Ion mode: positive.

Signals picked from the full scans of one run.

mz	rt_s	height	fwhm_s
112.113	731	3.0e0	4
184.988	731	3.4e1	4
128.957	731	2.2e1	12
144.979	731	1.0e1	4
396.340	732	1.8e1	6
102.094	732	4.1e0	4
493.320	733	4.1e0	6
111.523	733	3.8e1	41
130.967	733	1.6e1	10
350.325	734	1.0e1	3
113.018	734	1.8e1	10
101.008	734	9.0e0	5
102.129	734	6.1e0	6
274.859	735	6.5e0	7
140.961	736	1.2e1	6
101.071	736	1.1e1	13
231.955	736	4.1e0	5
140.998	736	2.6e1	8
100.964	736	5.1e0	8
405.292	736	5.1e0	6
113.515	736	4.1e0	4
184.991	737	3.4e1	4
113.965	737	3.3e1	17
370.155	737	2.0e0	4
145.956	737	1.6e1	5
224.001	738	1.5e1	5
144.980	738	1.0e1	8
110.519	738	6.1e0	5
113.054	738	2.0e0	4
169.961	738	4.1e0	4
472.403	738	3.0e0	5
109.515	738	3.0e0	5
497.347	739	3.0e1	6
131.532	739	3.0e0	5
115.968	740	2.7e1	21
114.016	740	8.1e0	2
482.421	740	3.0e0	5
111.980	740	6.5e0	5
380.344	740	5.1e0	3
434.252	741	3.0e0	4
149.947	741	5.1e0	4
131.971	741	3.0e0	4
243.891	742	1.3e1	5
158.006	742	9.1e0	10
149.026	742	7.1e0	3
241.885	743	2.0e1	5
101.076	743	1.2e1	3
124.967	743	4.1e0	3
139.029	743	4.1e0	7
111.401	744	2.0e0	2
184.987	745	3.7e1	6
288.905	745	4.1e0	5
125.977	745	9.9e0	3
349.301	745	5.1e0	6
113.018	746	2.5e1	6
101.506	746	7.1e0	4
200.992	746	4.1e0	4
113.021	747	1.8e1	6
335.271	747	1.2e1	5
112.239	747	2.0e0	4
101.011	747	7.1e0	4
143.044	747	3.0e0	4
130.015	747	3.0e0	5
100.193	747	2.0e0	3
241.889	748	1.9e1	4
140.962	748	1.4e1	3
301.897	748	3.0e0	6
149.026	748	2.4e1	4
100.013	748	1.4e1	15
102.010	748	3.0e0	4
102.087	748	2.0e0	5
243.895	749	1.7e1	4
101.070	749	9.1e0	5
108.963	750	5.1e0	4
109.519	750	4.1e0	3
100.962	750	4.1e0	5
111.521	750	3.6e1	17
169.990	750	5.1e0	5
276.057	751	3.0e0	4
308.873	751	3.0e0	2
154.986	751	1.4e1	3
102.510	751	6.1e0	3
112.519	752	3.1e1	7
196.006	752	6.1e0	4
111.632	752	3.0e0	3
125.965	753	8.1e0	6
102.129	753	4.1e0	6
165.993	754	1.5e1	5
158.001	754	1.2e1	4
468.393	754	1.1e1	3
518.732	754	4.1e0	3
243.888	755	2.3e1	3
145.956	755	1.7e1	7
154.995	755	1.1e1	6
145.960	756	2.2e1	5
140.960	756	1.1e1	5
160.978	756	7.1e0	4
111.905	756	3.0e0	5
165.990	757	1.5e1	4
156.972	757	8.1e0	4
524.358	757	4.1e0	4
133.935	757	3.0e0	5
142.990	757	1.0e1	6
140.472	757	4.1e0	7
236.937	757	2.0e0	4
117.967	758	1.1e1	3
149.028	758	2.2e1	5
335.260	759	7.1e0	6
433.244	759	5.1e0	5
141.000	760	3.4e1	3
429.321	760	1.8e1	5
112.965	760	6.7e0	6
143.048	760	3.0e0	4
223.985	760	1.5e1	5
111.984	760	6.4e0	3
100.012	761	1.6e1	7
167.986	761	5.1e0	10
130.968	761	1.5e1	6
114.967	761	4.1e0	6
111.609	761	3.0e0	4
337.282	762	3.6e1	2
159.969	762	6.1e0	4
101.508	762	1.3e1	5
137.967	762	9.5e0	3
102.128	762	5.1e0	6
495.384	762	3.0e0	5
215.884	762	3.0e0	5
113.968	763	3.4e1	19
149.026	763	1.9e1	5
509.287	763	1.4e1	7
102.508	764	5.1e0	3
354.941	764	4.1e0	6
127.979	764	3.0e0	5
100.017	764	8.1e0	4
124.965	764	7.1e0	9
126.972	764	3.0e0	5
101.074	765	1.4e1	6
125.966	765	9.1e0	3
272.874	765	5.1e0	4
475.194	765	2.2e0	5
128.954	765	1.5e1	7
117.961	766	9.1e0	4
169.982	766	9.1e0	4
140.998	766	2.8e1	7
183.955	766	8.1e0	2
143.960	767	3.7e1	8
213.903	767	6.1e0	5
108.964	767	4.1e0	7
113.521	767	4.1e0	4
185.995	767	3.0e0	3
245.893	768	1.0e1	4
256.916	768	7.1e0	4
567.184	768	2.0e0	6
113.019	768	2.7e1	11
101.508	768	1.1e1	3
116.979	768	3.0e0	3
110.020	769	3.4e1	52
144.986	769	1.2e1	4
156.992	769	1.2e1	6
335.272	769	9.7e0	5
114.521	769	3.0e0	3
182.970	769	2.5e1	4
866.473	769	2.0e0	5
285.928	770	5.1e0	4
509.292	770	1.2e1	4
424.372	770	9.1e0	6
158.962	771	3.7e1	7
295.902	771	5.1e0	4
110.945	771	3.0e0	3
243.893	771	1.7e1	7
102.126	771	7.1e0	3
114.978	771	5.1e0	7
103.958	771	4.1e0	5
102.029	771	3.0e0	5
158.969	772	3.7e1	13
108.967	772	5.1e0	4
291.906	772	3.7e0	3
110.902	772	3.0e0	4
111.839	772	2.0e0	5
138.985	772	1.4e1	5
284.917	772	9.1e0	6
113.283	772	2.0e0	5
363.319	773	1.3e1	4
385.307	773	1.3e1	5
408.345	773	6.1e0	3
101.074	773	1.4e1	5
158.001	773	8.5e0	6
130.022	773	5.1e0	4
143.962	774	3.8e1	3
489.235	774	5.1e0	5
182.195	775	8.1e0	3
139.477	775	3.0e0	5
103.964	775	7.7e0	3
241.892	776	2.7e1	7
101.510	776	8.1e0	4
469.122	776	3.0e0	4
127.976	776	3.0e0	4
114.017	776	1.1e1	8
130.011	776	4.4e0	3
141.964	777	3.7e1	6
223.995	777	2.4e1	8
178.993	777	6.7e0	3
149.948	777	5.1e0	6
124.965	777	5.1e0	4
364.327	778	1.0e1	4
108.022	778	4.1e0	4
109.515	778	4.1e0	4
113.967	778	3.2e1	11
186.974	779	3.1e1	12
186.007	779	4.1e0	5
161.977	779	8.7e0	3
313.911	779	7.6e0	5
391.830	779	2.0e0	4
100.012	780	1.7e1	11
138.985	780	1.0e1	4
434.244	780	4.1e0	6
117.966	780	1.1e1	5
126.976	780	8.1e0	3
109.971	780	8.1e0	5
242.887	781	5.1e0	5
101.508	782	1.1e1	4
174.969	782	4.1e0	4
165.990	782	2.0e1	5
156.994	782	1.0e1	3
124.958	782	5.4e0	7
164.000	783	5.1e0	4
128.954	783	1.4e1	3
185.989	783	5.5e0	3
295.900	783	4.1e0	5
263.884	783	3.0e0	4
151.950	783	2.0e0	4
243.888	784	2.4e1	6
102.128	784	9.1e0	4
113.517	784	4.1e0	5
263.241	784	3.0e0	5
594.615	784	2.0e0	4
138.981	784	1.2e1	6
101.968	784	5.1e0	5
225.002	784	4.1e0	4
116.980	784	3.0e0	3
155.964	784	2.7e0	5
114.988	785	3.0e0	3
112.661	786	3.0e0	6
101.512	786	1.0e1	3
149.018	786	7.1e0	5
195.997	786	6.1e0	5
571.186	786	3.0e0	4
113.969	787	2.2e1	10
570.474	787	6.1e0	3
529.398	787	2.0e0	5
102.136	788	4.1e0	8
145.958	788	2.3e1	12
417.242	789	1.3e1	3
480.441	789	3.0e0	3
458.369	789	3.0e0	3
171.983	789	3.0e0	3
109.960	789	2.0e0	4
241.893	789	2.5e1	9
147.957	789	4.8e0	7
529.398	789	2.0e0	5
256.929	790	1.0e1	5
429.342	790	3.0e0	4
100.014	790	1.8e1	8
114.017	790	1.2e1	6
435.262	790	1.1e1	6
111.985	790	8.1e0	7
142.992	791	1.5e1	6
138.979	791	9.1e0	3
115.967	792	2.8e1	44
245.883	792	1.0e1	5
140.956	792	1.0e1	4
111.428	792	3.0e0	5
113.018	793	2.7e1	15
110.022	793	2.3e1	5
140.998	794	3.7e1	15
186.978	794	3.0e1	4
101.510	794	1.1e1	4
113.523	794	5.1e0	4
156.996	795	7.1e0	4
111.616	795	3.0e0	5
101.076	795	1.1e1	4
292.126	795	2.0e0	3
337.280	796	3.2e1	3
112.519	796	3.1e1	8
165.994	796	1.9e1	5
142.998	796	1.5e1	3
100.963	796	6.1e0	5
110.525	796	4.1e0	3
130.973	797	9.1e0	3
621.653	797	3.0e0	4
112.417	797	3.0e0	5
131.529	797	3.0e0	5
483.272	798	2.0e1	4
639.139	798	1.3e1	8
312.270	799	3.8e1	5
483.281	799	3.0e1	15
109.023	799	4.1e0	7
270.096	799	2.8e1	4
541.199	799	2.3e1	6
154.965	799	1.3e1	5
183.962	799	4.2e0	4
687.120	800	5.1e0	6
158.969	800	3.0e1	7
110.023	800	2.3e1	7
102.132	800	7.3e0	4
155.967	800	3.0e0	4
241.892	801	2.8e1	9
101.069	801	1.3e1	8
142.994	801	1.2e1	6
101.966	801	4.1e0	5
243.892	801	3.0e1	6
110.019	801	3.0e1	6
542.195	802	7.1e0	4
114.014	802	1.0e1	3
112.977	802	8.1e0	4
145.961	803	1.6e1	4
540.192	803	1.3e1	4
291.113	803	4.1e0	5
300.986	803	1.0e1	5
113.016	804	2.4e1	4
113.968	804	2.1e1	12
101.966	804	4.1e0	5
117.962	805	1.7e1	4
109.527	805	4.1e0	6
291.907	805	4.1e0	4
337.277	806	2.3e1	5
101.073	806	1.8e1	6
140.958	806	1.2e1	9
100.138	806	3.0e0	4
158.970	806	2.7e1	3
505.267	806	2.7e1	4
270.100	806	2.0e1	4
165.993	806	1.5e1	7
102.037	806	7.1e0	4
110.518	806	4.1e0	5
111.619	807	2.4e0	4
224.999	807	2.0e0	3
270.106	807	2.5e1	8
154.964	807	1.7e1	8
245.892	807	1.5e1	4
111.979	807	7.1e0	5
180.011	807	4.1e0	5
111.399	807	3.0e0	3
634.669	807	3.0e0	5
116.964	808	2.0e0	5
541.194	808	1.5e1	6
282.915	808	6.7e0	4
254.851	808	3.9e0	4
491.273	809	1.2e1	4
101.970	809	4.1e0	5
614.477	809	2.0e0	3
145.960	809	2.5e1	7
114.020	809	5.6e0	6
512.295	809	2.0e0	4
438.402	810	5.1e0	4
505.256	810	2.9e1	3
290.612	810	1.7e1	6
491.165	810	5.1e0	3
141.001	811	3.1e1	12
110.022	811	2.1e1	16
302.990	811	1.8e1	4
182.201	811	5.1e0	3
111.679	811	3.0e0	4
158.963	811	2.7e1	4
158.007	811	8.5e0	3
101.009	811	8.1e0	6
112.520	812	3.1e1	29
578.199	812	1.0e1	4
102.131	812	7.1e0	3
100.013	812	2.2e1	12
149.960	812	5.1e0	4
417.241	813	1.2e1	6
101.071	814	1.9e1	5
639.125	814	1.0e1	6
145.958	814	2.4e1	5
270.101	815	2.1e1	5
312.267	816	3.7e1	10
245.887	816	1.6e1	6
115.967	816	2.7e1	10
186.984	817	3.3e1	4
244.897	817	9.2e0	4
161.980	817	6.1e0	4
112.086	817	5.1e0	4
100.962	817	7.1e0	6
112.969	818	1.0e1	4
111.982	818	6.1e0	4
100.962	818	7.1e0	6
509.287	818	6.1e0	4
746.564	819	7.1e0	6
124.965	819	6.1e0	4
141.465	819	4.7e0	4
141.987	820	3.1e1	5
536.215	820	7.1e0	5
100.016	820	1.6e1	6
140.961	820	1.3e1	8
505.258	821	2.5e1	8
537.193	821	1.0e1	4
114.019	821	9.1e0	3
337.275	821	2.0e1	4
242.895	821	3.0e0	3
